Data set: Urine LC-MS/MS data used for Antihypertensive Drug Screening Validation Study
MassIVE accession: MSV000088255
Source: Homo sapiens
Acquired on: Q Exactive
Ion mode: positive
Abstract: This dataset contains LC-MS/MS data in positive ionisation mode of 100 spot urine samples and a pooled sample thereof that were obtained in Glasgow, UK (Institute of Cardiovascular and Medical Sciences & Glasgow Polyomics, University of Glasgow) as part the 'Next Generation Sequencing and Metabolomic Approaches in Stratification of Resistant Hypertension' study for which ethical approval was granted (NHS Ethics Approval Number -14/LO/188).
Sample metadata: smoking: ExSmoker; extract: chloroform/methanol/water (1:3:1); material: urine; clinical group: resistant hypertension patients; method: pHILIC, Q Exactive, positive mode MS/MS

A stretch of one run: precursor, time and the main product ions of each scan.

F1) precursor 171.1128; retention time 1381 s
[55.0543, 5]
[57.0575, 9]
[70.0649, 5]
[72.0447, 11]
[84.0810, 6]
[89.0707, 5]
[108.0807, 13]
[111.0921, 26]
[125.1077, 100]
[154.0867, 5]
[171.1135, 81]

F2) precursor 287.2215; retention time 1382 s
[53.0023, 5]
[55.0547, 15]
[69.0700, 100]
[86.0369, 3]
[111.1163, 95]
[139.9157, 3]

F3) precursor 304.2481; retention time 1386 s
[53.0028, 5]
[55.0544, 12]
[69.0700, 73]
[83.0858, 3]
[111.1164, 100]
[199.1683, 13]

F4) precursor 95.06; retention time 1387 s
[53.9978, 100]
[54.0343, 51]
[68.0496, 6]
[95.0602, 45]

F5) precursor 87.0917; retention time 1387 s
[53.0390, 11]
[58.0656, 8]
[70.0650, 100]
[87.0919, 18]

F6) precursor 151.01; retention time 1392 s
[64.9274, 50]
[89.0595, 5]
[123.8758, 3]
[127.9954, 100]
[151.0113, 14]

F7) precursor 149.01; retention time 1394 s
[59.0493, 3]
[62.9294, 49]
[73.0643, 7]
[121.9666, 9]
[125.9976, 100]

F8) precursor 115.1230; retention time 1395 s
[55.0547, 40]
[57.0575, 6]
[72.0811, 100]
[74.0965, 16]
[98.0960, 5]
[115.1229, 4]

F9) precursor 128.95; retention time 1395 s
[50.0624, 5]
[62.9819, 16]
[70.0654, 12]
[83.0599, 8]
[86.0967, 6]
[88.0753, 13]
[128.9528, 100]

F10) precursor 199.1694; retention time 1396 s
[53.0026, 10]
[55.0544, 16]
[69.0700, 100]
[111.1164, 80]
[158.1530, 5]

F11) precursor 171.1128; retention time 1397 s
[55.0543, 6]
[57.0573, 10]
[72.0446, 16]
[72.0804, 6]
[84.0802, 8]
[89.0708, 12]
[108.0806, 15]
[111.0923, 21]
[125.1077, 100]
[171.1134, 86]

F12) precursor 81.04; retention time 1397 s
[53.9978, 36]
[54.0343, 100]
[66.0212, 4]

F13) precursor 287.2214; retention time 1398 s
[53.0027, 6]
[55.0547, 18]
[69.0700, 99]
[72.9874, 4]
[111.1163, 100]
[122.9267, 5]
[130.9367, 5]
[222.0296, 5]

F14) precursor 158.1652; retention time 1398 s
[70.0654, 48]
[72.0811, 100]
[87.0919, 7]
[98.0960, 84]
[141.1387, 28]
[158.1663, 14]

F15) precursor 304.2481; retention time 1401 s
[53.0024, 5]
[55.0547, 10]
[69.0700, 71]
[111.1165, 100]
[199.1685, 13]

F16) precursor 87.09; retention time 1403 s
[53.0389, 14]
[58.0655, 8]
[70.0649, 100]
[87.0918, 16]

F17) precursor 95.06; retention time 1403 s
[53.9978, 100]
[54.0343, 53]
[68.0496, 3]
[95.0599, 35]

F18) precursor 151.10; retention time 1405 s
[64.9275, 54]
[99.9445, 3]
[123.9636, 5]
[127.9957, 100]
[144.9351, 4]

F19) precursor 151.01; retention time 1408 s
[64.9275, 52]
[81.0447, 3]
[89.0596, 4]
[123.9649, 4]
[127.9958, 100]
[151.0114, 15]

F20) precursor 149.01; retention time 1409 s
[62.9295, 50]
[73.0644, 6]
[107.9868, 6]
[121.9668, 8]
[125.9977, 100]
[149.0127, 16]

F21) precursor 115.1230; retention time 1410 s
[55.0547, 33]
[57.0578, 6]
[72.0810, 100]
[74.0964, 18]
[98.0961, 5]
[115.1229, 5]

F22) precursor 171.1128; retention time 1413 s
[55.0546, 7]
[57.0573, 12]
[72.0445, 22]
[83.0851, 4]
[84.0802, 10]
[89.0707, 11]
[108.0804, 13]
[111.0921, 13]
[125.1078, 100]
[154.0867, 8]
[171.1135, 91]

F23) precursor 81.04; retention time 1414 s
[53.9978, 39]
[54.0343, 100]

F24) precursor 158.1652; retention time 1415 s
[70.0650, 51]
[72.0805, 100]
[87.0919, 8]
[98.0960, 83]
[114.1107, 7]
[141.1386, 25]
[158.1643, 8]

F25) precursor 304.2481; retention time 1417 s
[53.0026, 6]
[55.0547, 11]
[69.0699, 80]
[83.0858, 3]
[111.1173, 100]
[199.1684, 15]

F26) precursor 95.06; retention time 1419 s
[53.9977, 100]
[54.0342, 65]
[68.0496, 4]
[95.0599, 36]

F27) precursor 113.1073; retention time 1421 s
[53.0389, 3]
[58.0656, 11]
[70.0650, 100]
[72.0810, 6]
[81.0572, 3]
[95.0601, 12]
[96.0809, 54]
[113.1069, 30]

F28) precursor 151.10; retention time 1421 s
[64.9275, 56]
[89.0596, 6]
[123.9649, 5]
[127.9956, 100]

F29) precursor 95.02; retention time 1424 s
[53.9977, 100]
[54.0343, 62]
[68.0496, 5]

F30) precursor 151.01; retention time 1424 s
[64.9274, 53]
[81.0447, 4]
[89.0595, 6]
[123.9648, 13]
[127.9954, 100]
[151.0114, 12]

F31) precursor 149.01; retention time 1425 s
[62.9292, 52]
[73.0650, 3]
[121.9665, 11]
[125.9972, 100]
[149.0139, 15]

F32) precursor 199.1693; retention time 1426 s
[53.0026, 11]
[55.0547, 17]
[69.0700, 100]
[71.0492, 4]
[111.1163, 58]
[158.1549, 7]

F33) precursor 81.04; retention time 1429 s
[53.9978, 33]
[54.0343, 100]

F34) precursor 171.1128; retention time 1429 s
[55.0543, 10]
[57.0574, 7]
[72.0446, 19]
[84.0810, 8]
[89.0707, 11]
[108.0805, 12]
[111.0920, 8]
[125.1077, 100]
[126.0917, 4]
[171.1135, 87]

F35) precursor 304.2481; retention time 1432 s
[53.0027, 6]
[55.0546, 12]
[69.0699, 75]
[111.1174, 100]
[199.1684, 14]

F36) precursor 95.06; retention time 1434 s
[53.9978, 100]
[54.0344, 54]
[68.0496, 4]
[95.0602, 27]

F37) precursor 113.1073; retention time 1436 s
[53.0389, 3]
[56.0497, 6]
[58.0657, 12]
[70.0650, 100]
[72.0810, 4]
[81.0571, 4]
[95.0600, 18]
[96.0809, 58]
[113.1071, 35]

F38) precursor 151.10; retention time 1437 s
[64.9274, 59]
[123.9649, 12]
[127.9955, 100]

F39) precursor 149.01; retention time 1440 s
[62.9294, 42]
[73.0650, 4]
[121.9655, 9]
[125.9977, 100]
[149.0128, 19]
